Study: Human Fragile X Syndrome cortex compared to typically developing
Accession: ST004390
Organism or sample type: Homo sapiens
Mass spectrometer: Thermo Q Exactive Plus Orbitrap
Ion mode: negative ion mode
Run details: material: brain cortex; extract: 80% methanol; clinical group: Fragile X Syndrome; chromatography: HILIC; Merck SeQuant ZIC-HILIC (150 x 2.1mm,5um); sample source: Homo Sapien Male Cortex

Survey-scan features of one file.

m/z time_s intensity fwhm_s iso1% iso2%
261.073 653 5.6e5 16 10 -
96.959 654 9.1e5 6 - -
247.057 655 9.6e5 15 9 -
229.046 655 6.9e5 15 9 -
89.023 661 6.2e6 10 - -
96.959 661 5.3e6 4 - -
442.017 663 1.5e6 19 11 3
174.040 664 1.5e6 6 - -
98.955 666 4.1e5 9 - -
102.055 667 3.9e5 10 - -
174.937 670 5.2e5 25 - -
96.959 671 1.2e7 10 0 4
89.023 671 6.9e6 6 - -
111.008 671 2.3e6 25 6 -
216.909 671 7.6e5 18 - -
129.018 671 5.5e5 20 6 -
102.055 671 4.5e5 4 - -
194.927 673 2.2e6 13 - -
173.008 674 7.8e5 22 7 -
191.019 676 1.8e7 26 7 -
138.970 676 1.0e6 19 - -
294.994 676 6.2e5 21 6 4
96.959 677 8.9e6 6 - -
89.023 677 7.1e6 9 - -
94.979 677 2.3e6 55 - -
372.971 679 4.9e5 22 14 7
89.023 682 7.4e6 10 - -
112.050 682 1.6e6 280 - -
102.055 682 5.3e5 13 - -
88.039 682 4.7e5 70 - -
604.071 682 6.0e5 18 19 5
96.959 683 4.4e6 6 - -
174.040 686 9.0e5 6 8 -
96.968 686 8.2e5 10 - -
78.958 686 7.0e5 9 - -
102.055 689 4.5e5 16 - -
96.968 692 7.6e5 12 - -
89.023 693 6.0e6 10 - -
107.035 695 4.1e5 19 - -
106.040 696 1.4e6 16 5 -
306.077 698 5.9e5 57 - -
78.958 701 5.7e5 9 - -
89.023 703 5.6e6 7 - -
96.968 706 6.8e5 9 - -
89.023 708 5.4e6 9 - -
78.958 711 5.6e5 7 - -
102.055 714 4.2e5 15 5 -
130.086 719 5.7e5 29 - -
129.018 719 5.1e5 19 7 -
237.007 721 8.0e5 16 9 -
78.958 722 5.3e5 9 - -
89.023 727 5.6e6 13 - -
96.968 730 5.7e5 7 - -
106.040 731 1.0e6 13 5 -
107.035 733 4.2e5 12 - -
89.023 734 4.3e6 6 - -
96.968 736 5.1e5 4 - -
78.958 736 4.7e5 13 - -
94.979 738 2.2e6 13 - -
96.968 743 5.3e5 12 - -
89.023 744 5.1e6 7 - -
94.979 749 2.3e6 12 - -
89.023 750 5.6e6 9 - -
96.968 750 5.2e5 6 - -
230.151 752 1.3e6 23 11 1
78.958 753 3.9e5 12 - -
240.051 756 6.2e5 15 10 -
128.034 756 3.7e5 7 - -
342.044 756 3.7e5 17 13 3
302.052 756 2.0e6 15 13 2
89.023 757 5.6e6 13 - -
145.097 757 2.5e6 25 7 -
320.062 758 2.7e6 15 12 2
106.040 763 9.8e5 19 6 -
130.086 763 5.5e5 19 - -
128.034 763 4.0e5 45 7 -
102.055 763 4.0e5 20 6 -
96.968 768 4.4e5 9 - -
89.023 769 4.8e6 7 - -
78.958 769 3.8e5 15 - -
96.968 778 4.0e5 10 - -
89.023 779 5.5e6 9 - -
102.055 779 4.0e5 12 - -
88.039 779 3.9e5 7 - -
94.979 782 2.3e6 17 - -
78.958 782 3.7e5 33 - -
131.081 784 1.0e6 9 - -
106.040 785 6.1e5 7 - -
76.969 788 8.9e5 255 - -
172.957 791 2.1e6 150 - -
131.081 792 1.7e6 9 - -
107.035 792 3.7e5 7 - -
369.198 792 3.5e5 17 14 -
89.023 794 5.4e6 12 - -
173.104 794 5.0e6 25 7 -
154.946 794 1.2e6 140 - -
195.086 794 4.1e5 28 - -
232.924 800 3.9e5 140 - -
94.979 802 2.4e6 50 - -
106.040 802 9.8e5 17 6 -
89.023 804 5.7e6 13 - -
130.086 804 5.6e5 44 8 -
88.039 808 4.2e5 33 - -
89.023 817 4.7e6 6 - -
89.023 820 4.9e6 10 - -
106.040 820 9.8e5 16 - -
89.023 824 5.1e6 15 - -
166.053 830 3.7e5 10 - -
89.023 836 4.6e6 6 - -
106.040 839 6.8e5 18 - -
89.023 851 4.9e6 7 - -
102.055 851 4.5e5 61 - -
166.053 851 3.7e5 20 - -
89.023 859 5.1e6 9 - -
116.927 859 5.0e5 15 - -
94.979 868 2.3e6 6 - -
102.055 868 4.3e5 19 - -
106.040 874 9.2e5 12 - -
94.979 878 2.1e6 13 - -
166.053 880 3.8e5 26 - -
106.040 881 1.2e6 9 - -
107.035 881 4.8e5 20 - -
109.039 881 3.5e5 15 - -
89.023 884 4.4e6 13 - -
166.053 889 3.7e5 10 - -
94.979 892 2.1e6 7 - -
106.040 895 1.0e6 7 6 -
89.023 903 4.2e6 18 - -
94.979 903 2.1e6 29 - -
89.023 927 4.2e6 15 - -
112.050 934 7.8e5 15 - -
106.040 946 1.1e6 6 5 -
112.050 946 8.8e5 12 - -
107.035 946 3.8e5 6 - -
94.979 956 2.0e6 13 - -
112.050 956 7.6e5 15 - -
166.053 956 3.6e5 76 - -
89.023 960 3.9e6 16 - -
89.023 969 4.0e6 9 - -
112.050 982 7.7e5 13 - -
